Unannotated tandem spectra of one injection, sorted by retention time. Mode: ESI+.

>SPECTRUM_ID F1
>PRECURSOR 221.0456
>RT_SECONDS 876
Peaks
162.007(1.000)
138.993(0.439)
221.046(0.192)
164.006(0.173)
181.001(0.119)
148.987(0.112)
151.968(0.074)
90.974(0.071)
191.001(0.064)
163.001(0.059)
$$$$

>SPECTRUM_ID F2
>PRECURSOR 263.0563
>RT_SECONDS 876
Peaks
204.019(1.000)
144.981(0.785)
181.005(0.369)
183.002(0.342)
190.999(0.331)
206.015(0.192)
202.022(0.119)
160.076(0.112)
190.974(0.096)
178.022(0.088)
$$$$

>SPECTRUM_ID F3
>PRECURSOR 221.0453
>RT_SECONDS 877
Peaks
162.007(1.000)
138.993(0.346)
148.987(0.311)
164.004(0.130)
178.920(0.105)
219.167(0.102)
180.017(0.098)
181.929(0.083)
174.992(0.076)
140.986(0.063)
$$$$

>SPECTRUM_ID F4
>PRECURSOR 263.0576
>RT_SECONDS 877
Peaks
181.002(1.000)
203.999(0.165)
190.991(0.156)
144.981(0.147)
204.026(0.142)
172.989(0.110)
146.980(0.106)
240.019(0.106)
192.987(0.092)
219.857(0.073)
$$$$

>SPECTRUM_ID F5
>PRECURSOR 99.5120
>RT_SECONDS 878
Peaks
88.004(1.000)
97.009(0.448)
98.004(0.206)
92.946(0.129)
78.998(0.106)
83.998(0.071)
$$$$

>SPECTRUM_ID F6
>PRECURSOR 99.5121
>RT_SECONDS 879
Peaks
97.009(1.000)
88.003(0.763)
78.999(0.187)
89.002(0.154)
87.008(0.125)
84.994(0.117)
79.998(0.087)
93.006(0.062)
85.991(0.053)
83.997(0.050)
$$$$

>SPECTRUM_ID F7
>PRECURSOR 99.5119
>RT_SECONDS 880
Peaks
88.003(1.000)
97.010(0.916)
89.003(0.512)
98.005(0.468)
87.004(0.185)
78.995(0.151)
78.001(0.101)
83.998(0.094)
79.997(0.091)
90.948(0.091)
$$$$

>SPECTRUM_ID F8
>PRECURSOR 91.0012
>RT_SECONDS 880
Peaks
88.004(1.000)
78.999(0.402)
89.002(0.338)
79.996(0.176)
83.992(0.062)
80.995(0.047)
$$$$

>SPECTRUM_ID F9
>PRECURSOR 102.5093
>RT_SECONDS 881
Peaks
91.000(1.000)
88.023(0.677)
79.018(0.519)
97.027(0.193)
81.995(0.190)
100.007(0.186)
92.001(0.165)
93.957(0.122)
101.003(0.106)
86.994(0.078)
$$$$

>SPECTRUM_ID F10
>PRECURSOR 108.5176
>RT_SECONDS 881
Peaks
87.004(1.000)
96.008(0.421)
77.998(0.346)
98.941(0.123)
99.017(0.110)
82.014(0.101)
$$$$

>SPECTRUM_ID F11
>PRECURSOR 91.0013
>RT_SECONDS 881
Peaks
88.005(1.000)
89.001(0.214)
91.003(0.159)
78.996(0.127)
77.998(0.104)
80.931(0.095)
84.996(0.090)
84.978(0.084)
82.994(0.066)
79.996(0.040)
$$$$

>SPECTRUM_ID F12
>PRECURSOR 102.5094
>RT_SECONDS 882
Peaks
88.023(1.000)
79.019(0.732)
91.000(0.489)
97.027(0.243)
100.006(0.151)
92.000(0.129)
101.006(0.112)
81.015(0.099)
99.029(0.079)
99.006(0.065)
$$$$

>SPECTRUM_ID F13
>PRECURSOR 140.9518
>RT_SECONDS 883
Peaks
140.951(1.000)
98.977(0.191)
116.988(0.116)
118.941(0.104)
121.967(0.089)
100.940(0.072)
131.951(0.071)
92.945(0.055)
107.951(0.055)
97.992(0.048)
$$$$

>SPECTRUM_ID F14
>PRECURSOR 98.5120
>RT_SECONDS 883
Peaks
87.004(1.000)
96.009(0.411)
86.007(0.218)
88.022(0.150)
88.003(0.127)
97.009(0.125)
77.994(0.102)
90.015(0.088)
95.019(0.082)
76.999(0.071)
$$$$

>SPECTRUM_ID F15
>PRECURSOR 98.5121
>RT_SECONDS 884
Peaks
87.005(1.000)
96.009(0.386)
77.998(0.229)
88.003(0.055)
97.010(0.047)
96.098(0.042)
79.019(0.041)
82.996(0.041)
88.024(0.028)
96.110(0.027)
$$$$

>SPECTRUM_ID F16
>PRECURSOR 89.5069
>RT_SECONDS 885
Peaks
87.004(1.000)
77.999(0.252)
82.997(0.071)
86.006(0.070)
88.005(0.058)
77.000(0.037)
83.997(0.031)
79.019(0.021)
$$$$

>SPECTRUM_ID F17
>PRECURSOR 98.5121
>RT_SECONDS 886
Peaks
87.004(1.000)
96.010(0.634)
77.999(0.363)
86.007(0.202)
96.116(0.065)
88.005(0.062)
76.998(0.060)
82.996(0.060)
82.979(0.057)
91.939(0.052)
$$$$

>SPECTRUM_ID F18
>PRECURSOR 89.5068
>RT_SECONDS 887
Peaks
87.004(1.000)
77.998(0.226)
86.006(0.104)
88.003(0.045)
$$$$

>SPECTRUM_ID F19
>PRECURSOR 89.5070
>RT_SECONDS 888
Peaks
87.004(1.000)
77.999(0.310)
82.996(0.101)
86.006(0.101)
88.005(0.067)
$$$$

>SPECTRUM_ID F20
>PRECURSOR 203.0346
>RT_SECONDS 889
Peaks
121.966(1.000)
143.998(0.324)
84.960(0.312)
163.969(0.224)
162.006(0.173)
159.971(0.155)
131.962(0.127)
181.969(0.109)
186.016(0.109)
186.960(0.085)
$$$$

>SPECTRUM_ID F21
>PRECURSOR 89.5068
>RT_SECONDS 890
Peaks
87.004(1.000)
78.000(0.245)
86.006(0.098)
83.015(0.036)
83.002(0.031)
$$$$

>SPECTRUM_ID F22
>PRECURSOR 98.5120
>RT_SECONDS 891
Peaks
87.004(1.000)
96.008(0.588)
77.998(0.395)
90.953(0.074)
82.997(0.073)
86.003(0.067)
88.026(0.065)
76.999(0.061)
95.011(0.053)
79.019(0.049)
$$$$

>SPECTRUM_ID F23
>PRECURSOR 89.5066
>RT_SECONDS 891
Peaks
87.004(1.000)
77.999(0.251)
82.997(0.083)
86.007(0.082)
88.003(0.044)
$$$$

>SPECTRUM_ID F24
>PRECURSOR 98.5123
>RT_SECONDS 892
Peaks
87.005(1.000)
96.010(0.286)
77.998(0.203)
86.006(0.168)
90.948(0.050)
89.967(0.045)
97.000(0.033)
88.020(0.029)
$$$$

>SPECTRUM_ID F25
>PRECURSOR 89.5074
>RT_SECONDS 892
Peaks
87.004(1.000)
77.999(0.219)
86.005(0.066)
82.996(0.031)
88.006(0.027)
$$$$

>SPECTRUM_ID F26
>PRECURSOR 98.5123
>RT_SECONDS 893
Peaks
87.004(1.000)
96.009(0.437)
77.998(0.117)
86.007(0.117)
97.011(0.103)
82.076(0.052)
89.003(0.052)
81.999(0.036)
$$$$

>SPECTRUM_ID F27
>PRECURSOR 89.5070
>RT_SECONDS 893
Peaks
87.004(1.000)
77.999(0.208)
82.997(0.058)
86.011(0.027)
$$$$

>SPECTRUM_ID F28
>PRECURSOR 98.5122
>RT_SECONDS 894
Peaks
87.004(1.000)
96.009(0.524)
77.998(0.126)
90.949(0.101)
82.997(0.096)
86.006(0.061)
74.998(0.039)
88.001(0.037)
95.009(0.025)
77.983(0.021)
$$$$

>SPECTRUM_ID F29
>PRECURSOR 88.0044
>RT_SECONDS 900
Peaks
88.006(1.000)
78.002(0.800)
$$$$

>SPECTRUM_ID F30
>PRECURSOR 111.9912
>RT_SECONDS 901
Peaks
87.005(1.000)
99.948(0.379)
77.999(0.201)
96.010(0.128)
90.950(0.110)
88.004(0.091)
89.002(0.056)
109.946(0.053)
100.944(0.052)
99.033(0.048)
$$$$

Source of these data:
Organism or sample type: Citrus sinensis
Instrument: maXis 4G
Preparation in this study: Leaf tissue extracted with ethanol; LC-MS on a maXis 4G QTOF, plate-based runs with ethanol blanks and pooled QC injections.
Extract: ethanol
Strain: Valencia orange
Material: leaf
Title: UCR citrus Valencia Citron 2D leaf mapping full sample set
